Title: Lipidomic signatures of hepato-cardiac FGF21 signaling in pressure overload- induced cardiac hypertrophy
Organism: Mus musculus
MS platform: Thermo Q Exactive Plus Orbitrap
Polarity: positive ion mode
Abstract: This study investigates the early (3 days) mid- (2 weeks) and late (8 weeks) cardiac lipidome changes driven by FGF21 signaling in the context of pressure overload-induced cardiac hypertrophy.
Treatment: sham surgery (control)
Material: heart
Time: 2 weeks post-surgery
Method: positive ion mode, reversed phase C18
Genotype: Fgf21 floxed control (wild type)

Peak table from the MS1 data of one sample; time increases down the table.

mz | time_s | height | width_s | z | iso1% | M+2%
808.5130 | 271 | 2.1e5 | 13 | 1 | 47 | -
522.4649 | 272 | 1.4e6 | 5 | 1 | 32 | -
536.4806 | 272 | 9.6e5 | 5 | 1 | 33 | -
435.3598 | 272 | 5.2e5 | 5 | 1 | 25 | -
480.4178 | 272 | 2.5e5 | 5 | - | - | -
728.5228 | 272 | 1.7e5 | 9 | 1 | 41 | -
494.4333 | 272 | 1.6e5 | 5 | - | - | -
492.4623 | 273 | 5.1e5 | 5 | 1 | 30 | -
838.5596 | 273 | 3.5e5 | 7 | 1 | 50 | 11
339.2889 | 273 | 2.5e5 | 7 | 1 | 24 | -
843.5150 | 273 | 1.0e5 | 6 | 1 | 46 | -
562.5409 | 273 | 9.6e4 | 5 | - | - | -
508.4491 | 273 | 8.5e4 | 5 | - | - | -
385.2735 | 274 | 1.6e5 | 6 | 1 | 28 | -
612.4837 | 274 | 7.2e4 | 5 | - | - | -
752.5383 | 275 | 2.9e5 | 5 | 1 | 48 | -
710.4910 | 275 | 1.9e5 | 5 | 1 | 49 | -
766.5539 | 275 | 1.6e5 | 5 | 1 | 50 | -
723.4865 | 275 | 1.5e5 | 5 | 1 | 45 | -
724.5071 | 275 | 1.0e5 | 5 | 1 | 43 | -
647.4228 | 275 | 7.7e4 | 5 | - | - | -
717.5544 | 276 | 1.5e5 | 7 | 1 | 41 | -
806.5337 | 277 | 1.2e5 | 8 | 1 | 52 | -
820.5495 | 277 | 9.3e4 | 8 | 1 | 54 | -
525.4994 | 278 | 7.4e5 | 5 | 1 | 35 | -
438.3939 | 278 | 5.0e5 | 7 | 1 | 28 | -
608.4653 | 278 | 4.4e5 | 8 | 1 | 30 | -
539.5150 | 278 | 3.9e5 | 5 | 1 | 31 | -
483.4521 | 278 | 2.7e5 | 5 | 1 | 30 | -
497.4677 | 278 | 1.4e5 | 4 | - | - | -
796.5488 | 280 | 1.3e5 | 9 | 1 | 49 | -
863.5551 | 281 | 1.2e5 | 8 | 1 | 55 | -
332.2071 | 281 | 1.0e5 | 247 | - | - | -
647.5034 | 281 | 8.7e4 | 7 | - | - | -
947.6480 | 281 | 7.7e4 | 9 | 1 | 69 | -
830.4704 | 282 | 1.8e5 | 7 | 1 | 54 | -
933.6322 | 282 | 1.3e5 | 8 | 1 | 61 | -
512.4670 | 282 | 1.3e5 | 12 | 1 | 37 | -
484.4870 | 282 | 9.6e4 | 5 | - | - | -
891.5855 | 282 | 8.5e4 | 7 | 1 | 57 | -
754.5381 | 283 | 1.4e6 | 8 | 1 | 45 | 11
900.5539 | 283 | 1.1e6 | 12 | 1 | 53 | 17
808.4885 | 283 | 7.6e5 | 6 | 1 | 47 | 13
424.4872 | 283 | 3.3e5 | 131 | 1 | 32 | -
894.5998 | 283 | 2.7e5 | 6 | 1 | 58 | 17
486.4511 | 283 | 2.3e5 | 5 | - | - | -
936.6221 | 283 | 1.5e5 | 5 | 1 | 60 | -
514.4825 | 283 | 1.5e5 | 5 | - | - | -
444.4040 | 283 | 1.3e5 | 5 | - | - | -
985.5284 | 283 | 9.6e4 | 7 | 1 | 56 | -
916.5243 | 283 | 8.5e4 | 6 | 1 | 59 | -
776.5202 | 283 | 8.1e4 | 8 | 1 | 50 | -
429.3721 | 284 | 1.7e6 | 5 | 1 | 28 | -
472.4355 | 284 | 5.1e5 | 5 | 1 | 24 | -
427.3776 | 284 | 4.0e5 | 5 | 1 | 27 | -
816.5534 | 284 | 3.6e5 | 8 | 1 | 55 | 14
528.4983 | 284 | 8.9e4 | 5 | - | - | -
479.3701 | 284 | 8.9e4 | 4 | - | - | -
376.3126 | 285 | 1.4e6 | 5 | 2 | 48 | -
826.5354 | 287 | 3.4e5 | 9 | 1 | 53 | -
697.5251 | 287 | 1.1e5 | 8 | 1 | 44 | -
808.5848 | 287 | 9.1e4 | 9 | - | - | -
675.5436 | 287 | 1.2e6 | 8 | 1 | 39 | 8
854.5693 | 287 | 7.7e5 | 7 | 1 | 51 | 16
536.4884 | 287 | 7.2e4 | 4 | - | - | -
850.5742 | 288 | 1.9e5 | 8 | 1 | 51 | -
623.4635 | 289 | 1.8e6 | 6 | 2 | 76 | -
623.5033 | 289 | 1.2e6 | 5 | 1 | 43 | 9
415.9772 | 289 | 7.3e5 | 7 | 3 | 81 | -
790.5378 | 289 | 5.3e5 | 7 | 1 | 49 | 12
905.5144 | 289 | 3.7e5 | 5 | 1 | 50 | 14
1245.9185 | 289 | 3.5e5 | 6 | 1 | 69 | 33
883.5326 | 289 | 3.1e5 | 5 | 1 | 56 | 15
707.5565 | 289 | 2.1e5 | 5 | 1 | 45 | -
928.5903 | 289 | 1.7e5 | 5 | 1 | 52 | -
927.4966 | 289 | 1.1e5 | 5 | 1 | 48 | -
445.3671 | 289 | 9.9e4 | 6 | - | - | -
830.5695 | 290 | 4.9e5 | 8 | 1 | 53 | 13
781.5469 | 291 | 2.9e5 | 4 | - | - | -
836.5910 | 292 | 1.5e5 | 7 | 1 | 47 | 54
885.4977 | 292 | 1.1e5 | 7 | 1 | 44 | -
788.5427 | 292 | 9.7e4 | 8 | 1 | 54 | -
800.5196 | 292 | 9.9e5 | 6 | 1 | 47 | -
599.5033 | 292 | 1.3e5 | 7 | 1 | 43 | -
762.5437 | 293 | 1.4e5 | 10 | 1 | 44 | -
195.1225 | 294 | 1.6e5 | 17 | - | - | -
542.5654 | 296 | 1.4e5 | 65 | - | - | -
323.4918 | 297 | 9.0e4 | 6 | - | - | -
430.6526 | 298 | 1.4e6 | 6 | 3 | 84 | -
1289.9441 | 298 | 7.6e5 | 6 | 1 | 77 | 31
802.5359 | 298 | 7.5e5 | 7 | 1 | 44 | -
812.5583 | 298 | 4.6e5 | 8 | 1 | 51 | -
678.5067 | 298 | 1.6e5 | 9 | 1 | 43 | -
649.5187 | 298 | 1.5e5 | 6 | 1 | 52 | -
926.5749 | 298 | 1.3e5 | 6 | 1 | 54 | -
323.2410 | 298 | 9.3e4 | 7 | - | - | -
468.4042 | 298 | 4.0e5 | 6 | 1 | 33 | -
822.5632 | 298 | 1.5e5 | 10 | 1 | 43 | -
834.6007 | 298 | 8.3e4 | 124 | - | - | -
836.5222 | 299 | 1.8e6 | 5 | 1 | 55 | 16
723.5409 | 299 | 5.1e5 | 7 | 1 | 43 | 10
858.5037 | 299 | 2.1e5 | 5 | 1 | 52 | -
195.1224 | 299 | 1.5e5 | 4 | - | - | -
838.6075 | 299 | 1.4e5 | 7 | 1 | 55 | -
376.2690 | 299 | 7.8e4 | 235 | - | - | -
448.4354 | 300 | 2.8e5 | 5 | 1 | 29 | -
339.2886 | 300 | 2.3e5 | 8 | 1 | 19 | -
766.5381 | 300 | 1.8e5 | 7 | 1 | 49 | -
806.5125 | 300 | 9.7e4 | 8 | 1 | 60 | -
518.5139 | 300 | 7.5e4 | 4 | - | - | -
337.2728 | 301 | 2.0e5 | 7 | 1 | 21 | -
774.5075 | 301 | 1.3e5 | 6 | 1 | 54 | -
705.5538 | 302 | 2.2e5 | 6 | 1 | 44 | -
912.6218 | 302 | 2.0e5 | 8 | 1 | 64 | -
790.5590 | 302 | 1.2e5 | 7 | 1 | 47 | -
712.5272 | 302 | 8.5e4 | 10 | - | - | -
892.5247 | 302 | 7.0e4 | 6 | - | - | -
870.5995 | 303 | 9.8e4 | 8 | 1 | 58 | -
474.2846 | 303 | 8.7e4 | 162 | - | - | -
762.5070 | 304 | 8.7e5 | 7 | 1 | 45 | 12
812.5225 | 304 | 4.2e5 | 7 | 1 | 54 | 16
808.5123 | 304 | 2.4e5 | 14 | - | - | -
784.4889 | 304 | 1.0e5 | 7 | 1 | 46 | -
818.5317 | 304 | 1.4e5 | 10 | 1 | 59 | -
816.5530 | 305 | 1.2e6 | 8 | 1 | 53 | -
766.5540 | 305 | 8.4e4 | 9 | - | - | -
911.5127 | 306 | 1.1e5 | 15 | 1 | 57 | -
826.5349 | 307 | 1.3e6 | 13 | 1 | 47 | 10
814.5743 | 307 | 3.6e5 | 11 | 1 | 53 | 12
862.6063 | 308 | 5.2e5 | 13 | 1 | 49 | 13
904.5908 | 308 | 1.8e5 | 6 | 1 | 55 | -
842.5093 | 308 | 1.4e5 | 13 | 1 | 54 | -
788.5236 | 308 | 1.2e5 | 7 | 1 | 49 | -
498.4147 | 308 | 8.6e4 | 5 | - | - | -
599.5035 | 309 | 2.0e6 | 6 | 1 | 41 | 7
876.5588 | 309 | 1.1e6 | 6 | 1 | 46 | -
859.5328 | 309 | 4.7e5 | 6 | 1 | 59 | 15
881.5150 | 309 | 4.5e5 | 6 | 1 | 47 | 15
903.4963 | 309 | 1.2e5 | 6 | 1 | 46 | -
728.5223 | 309 | 1.1e5 | 12 | 1 | 53 | -
383.3300 | 309 | 1.1e5 | 5 | - | - | -
938.6371 | 309 | 9.9e4 | 6 | - | - | -
918.6060 | 309 | 8.9e4 | 5 | 1 | 63 | -
736.4912 | 309 | 1.2e6 | 6 | 1 | 44 | 9
864.5893 | 309 | 7.2e5 | 10 | 1 | 57 | 18
502.3159 | 309 | 1.1e5 | 91 | 1 | 33 | -
758.4731 | 310 | 1.2e5 | 6 | 1 | 53 | -
834.5270 | 311 | 3.1e5 | 12 | - | - | -
553.8939 | 312 | 6.8e5 | 14 | - | - | -
872.5784 | 312 | 2.8e5 | 7 | 1 | 52 | -
1106.7819 | 312 | 2.1e5 | 12 | 1 | 65 | 25
907.5294 | 312 | 1.6e5 | 6 | 1 | 58 | -
570.4572 | 312 | 7.5e4 | 21 | - | - | -
776.5205 | 312 | 7.5e4 | 5 | - | - | -
844.5458 | 312 | 7.4e4 | 7 | - | - | -
754.5379 | 313 | 1.7e6 | 8 | 1 | 45 | 10
1289.9433 | 313 | 2.5e5 | 8 | 1 | 73 | 34
623.5027 | 313 | 2.3e5 | 8 | 1 | 43 | -
812.5430 | 313 | 2.0e5 | 6 | - | - | -
704.5225 | 314 | 2.8e5 | 14 | 1 | 41 | -
798.5649 | 314 | 1.1e5 | 9 | 1 | 42 | -
930.6060 | 314 | 8.1e4 | 5 | - | - | -
645.4753 | 315 | 1.5e6 | 7 | 2 | 71 | -
868.5202 | 315 | 3.8e5 | 9 | - | - | -
846.5953 | 315 | 3.0e5 | 7 | - | - | -
738.5421 | 315 | 2.5e5 | 9 | - | - | -
818.5707 | 315 | 2.2e5 | 6 | - | - | -
920.5377 | 315 | 1.6e5 | 4 | - | - | -
430.6521 | 315 | 6.3e5 | 7 | 3 | 83 | -
738.5077 | 315 | 4.7e5 | 7 | 1 | 51 | -
768.5516 | 315 | 3.3e5 | 8 | 1 | 39 | -
874.6060 | 315 | 3.1e5 | 17 | - | - | -
800.5578 | 315 | 1.8e5 | 5 | - | - | -
239.1276 | 315 | 7.8e4 | 207 | - | - | -
1274.3104 | 317 | 5.2e5 | 8 | 1 | 51 | -
195.1224 | 317 | 2.2e5 | 21 | - | - | -
830.2919 | 317 | 1.9e5 | 7 | - | - | -
1264.8223 | 317 | 1.7e5 | 7 | 2 | 139 | -
858.5288 | 317 | 1.4e5 | 9 | 2 | 140 | -
208.1326 | 317 | 1.3e5 | 9 | - | - | -
625.5181 | 317 | 1.9e6 | 6 | 1 | 44 | 11
770.5125 | 317 | 1.2e6 | 6 | 1 | 45 | 22
902.5741 | 317 | 1.0e6 | 7 | 1 | 69 | -
207.7655 | 317 | 7.0e5 | 5 | - | - | -
885.5458 | 317 | 4.0e5 | 7 | 1 | 73 | 44
829.7726 | 317 | 2.3e5 | 7 | - | - | -
902.5518 | 317 | 2.1e5 | 5 | - | - | -
990.7705 | 317 | 2.1e5 | 7 | - | - | -
1273.3053 | 317 | 1.7e5 | 8 | 2 | 170 | -
829.5722 | 317 | 1.6e5 | 5 | - | - | -
208.0163 | 317 | 1.1e5 | 4 | - | - | -
207.5143 | 317 | 9.6e4 | 6 | - | - | -
402.3197 | 317 | 8.9e4 | 7 | - | - | -
213.1593 | 317 | 8.5e4 | 23 | - | - | -
369.5980 | 317 | 8.0e4 | 8 | - | - | -
170.1174 | 317 | 7.7e4 | 215 | - | - | -
495.8882 | 319 | 1.1e6 | 7 | 2 | 77 | -
807.5740 | 319 | 6.5e5 | 7 | 1 | 72 | -
835.5276 | 319 | 4.0e5 | 7 | 1 | 72 | -
207.7627 | 319 | 2.9e5 | 5 | - | - | -
